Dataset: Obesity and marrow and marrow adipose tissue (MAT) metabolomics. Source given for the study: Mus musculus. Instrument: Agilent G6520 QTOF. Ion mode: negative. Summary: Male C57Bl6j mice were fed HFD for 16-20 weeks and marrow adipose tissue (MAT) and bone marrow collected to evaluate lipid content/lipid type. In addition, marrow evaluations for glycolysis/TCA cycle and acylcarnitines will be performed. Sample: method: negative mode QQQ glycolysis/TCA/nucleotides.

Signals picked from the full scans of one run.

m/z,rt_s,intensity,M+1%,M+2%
359.172,246,2.8e3,-,-
289.131,248,1.1e4,18,-
157.125,248,5.5e3,12,-
248.048,257,2.3e3,-,-
273.135,260,3.6e3,-,-
143.109,268,4.8e3,-,-
339.038,271,2.3e3,-,-
249.032,280,1.3e4,-,-
217.109,281,4.3e3,-,-
345.094,283,3.3e3,-,-
229.110,284,5.1e3,13,-
261.063,301,3.0e3,-,-
215.095,302,4.4e3,13,-
199.099,308,2.5e3,-,-
115.078,316,6.8e3,-,-
127.078,320,4.2e3,11,-
245.105,321,9.7e3,13,-
259.120,321,2.7e3,19,-
242.178,325,7.2e3,18,-
247.116,329,4.3e3,15,-
143.073,332,2.5e3,-,-
194.908,333,2.3e3,-,-
111.008,333,2.2e3,-,-
215.094,335,4.9e3,13,-
207.071,343,1.3e4,-,-
176.047,344,3.2e3,-,-
121.031,348,3.6e3,-,-
127.041,350,2.7e3,-,-
129.057,352,3.1e3,-,-
208.073,356,2.3e3,-,-
234.925,358,3.5e3,-,-
287.914,362,2.3e3,-,-
249.033,388,1.4e4,-,-
134.896,388,4.9e3,-,-
312.911,388,4.9e3,-,-
261.059,388,4.8e3,-,-
330.923,388,3.1e3,-,-
621.324,390,8.8e3,40,44
258.924,390,5.1e3,-,-
336.902,391,3.4e3,25,-
437.090,446,9.6e3,-,-
128.036,449,2.6e3,-,-
249.032,459,1.4e4,-,-
163.026,506,6.9e3,-,-
101.026,506,2.7e3,-,-
92.929,527,2.9e3,-,-
233.000,529,2.7e3,-,-
141.018,550,5.1e3,-,-
268.803,550,2.5e3,-,-
152.885,568,2.5e3,-,-
232.999,576,2.4e3,-,-
233.002,582,2.4e3,-,-
327.021,644,3.3e3,-,-
325.022,648,7.6e3,23,-
248.046,652,3.2e3,-,-
276.052,663,2.5e3,-,-
274.055,664,6.2e3,-,-
250.983,665,2.3e3,-,-
347.091,666,2.5e3,-,-
345.093,668,5.4e3,-,-
261.059,669,2.6e3,-,-
316.066,682,2.4e3,-,-
339.037,687,3.5e3,-,-
327.022,697,3.1e3,-,-
162.841,698,3.7e3,-,-
503.277,701,2.2e3,-,-
331.105,702,2.3e3,-,-
327.024,714,3.3e3,-,-
470.259,717,2.6e3,-,-
248.046,745,2.5e3,-,-
388.135,749,2.6e3,-,-
233.927,755,4.9e3,-,-
160.843,759,4.1e3,-,-
208.937,770,2.5e4,-,-
209.937,771,2.9e3,-,-
287.914,774,3.6e3,-,-
232.927,776,2.8e4,-,-
366.890,776,2.3e3,-,-
199.807,779,2.6e3,-,-
336.902,780,3.9e3,28,-
312.910,780,3.5e3,-,-
310.905,780,3.3e3,-,-
268.904,782,2.5e3,-,-
234.924,783,6.4e3,-,-
364.892,783,4.2e3,-,-
210.934,784,1.2e4,-,-
288.912,784,1.1e4,-,-
197.810,784,5.0e3,-,-
327.021,785,3.5e3,-,-
195.813,786,4.3e3,-,-
292.894,786,3.2e3,-,-
286.915,788,2.1e4,-,-
194.908,798,3.0e3,-,-
722.063,801,1.2e4,32,10
578.021,801,3.5e3,26,-
598.018,801,2.3e3,24,43
993.664,802,4.2e3,85,-
540.059,803,6.8e5,18,4
662.107,803,3.2e4,26,7
562.040,803,1.7e4,21,-
736.040,803,3.8e3,32,-
576.035,803,3.6e3,-,-
558.068,803,2.7e3,22,-
720.066,804,3.1e4,27,-
209.937,814,2.6e3,-,-
248.975,815,1.3e5,-,-
211.003,818,1.4e4,-,-
290.909,838,2.5e3,-,-
503.279,839,2.6e3,-,-
662.105,841,1.2e4,29,9
174.956,843,4.4e3,-,-
327.019,849,3.3e3,-,-
503.276,849,2.7e3,-,-
234.924,851,8.2e3,-,-
268.904,856,2.8e3,-,-
249.977,903,4.2e3,-,-
325.022,906,7.8e3,21,-
463.271,908,2.4e3,-,-
197.810,918,5.6e3,-,-
134.892,919,2.7e3,-,-
162.840,923,5.1e3,-,-
199.807,923,2.9e3,-,-
327.022,924,3.0e3,-,-
195.812,928,4.7e3,-,-
327.020,928,3.4e3,28,-
289.912,928,2.3e3,-,-
339.036,933,3.3e3,-,-
160.843,935,5.5e3,-,-
345.092,936,4.8e3,19,-
366.889,938,3.5e3,-,-
208.936,942,3.2e4,-,-
388.135,942,2.4e3,-,-
330.922,943,2.4e3,-,-
232.927,944,3.7e4,-,-
286.914,945,2.6e4,-,-
134.894,948,2.7e3,18,-
463.268,949,2.8e3,-,-
288.912,953,1.3e4,-,-
210.934,959,1.4e4,-,-
309.104,960,5.8e3,-,-
470.259,973,3.0e3,-,-
513.299,973,2.5e3,-,-
134.894,973,2.5e3,-,-
364.892,974,6.2e3,-,-
287.914,980,4.5e3,-,-
257.821,981,2.8e3,-,-
238.981,986,2.6e3,-,-
501.269,989,2.5e3,-,-
312.910,991,4.8e3,-,-
330.924,992,2.8e3,-,-
275.115,992,2.3e3,-,-
310.905,994,4.8e3,-,-
315.045,999,3.2e3,-,-
209.936,1001,3.7e3,-,-
396.868,1007,2.3e3,-,-
329.033,1009,6.0e3,-,-
291.090,1010,3.5e3,-,-
515.287,1011,2.6e3,44,-
225.072,1012,2.4e3,-,-
233.926,1018,6.2e3,-,-
211.057,1018,3.7e3,-,-
330.923,1018,2.7e3,-,-
188.984,1019,4.0e3,-,-
292.894,1021,5.1e3,-,-
696.111,1021,4.5e3,28,-
187.099,1022,3.8e3,-,-
180.992,1022,3.2e3,-,-
255.825,1023,3.3e3,-,-
572.083,1026,2.5e4,21,6
586.098,1030,2.6e3,17,-
117.020,1032,2.8e4,6,46
542.072,1032,7.7e3,21,-
73.030,1032,2.3e3,-,-
241.003,1033,2.5e3,-,-
236.990,1034,1.3e4,15,-
314.968,1034,5.5e3,18,18
274.032,1034,3.2e3,-,-
133.016,1035,2.7e5,5,1
115.005,1035,6.4e4,5,-
137.029,1035,4.7e4,-,-
275.024,1035,1.8e4,9,-
71.015,1035,1.2e4,-,-
279.037,1035,6.1e3,6,-
308.995,1035,4.6e3,15,-
235.993,1036,3.5e3,-,-
207.017,1040,5.1e3,-,-
696.146,1041,9.5e3,28,8
788.180,1043,2.3e3,35,-
138.976,1045,4.5e3,-,-
145.015,1045,2.8e3,-,-
678.100,1046,1.2e4,27,-
558.068,1046,2.3e3,-,-
664.121,1047,7.5e4,26,7
807.137,1047,5.4e3,33,10
784.154,1048,2.9e5,32,8
806.136,1048,1.6e4,33,11
391.574,1048,1.1e4,36,-
686.102,1048,3.2e3,35,-
680.115,1049,1.6e4,26,9
792.139,1049,4.0e3,37,-
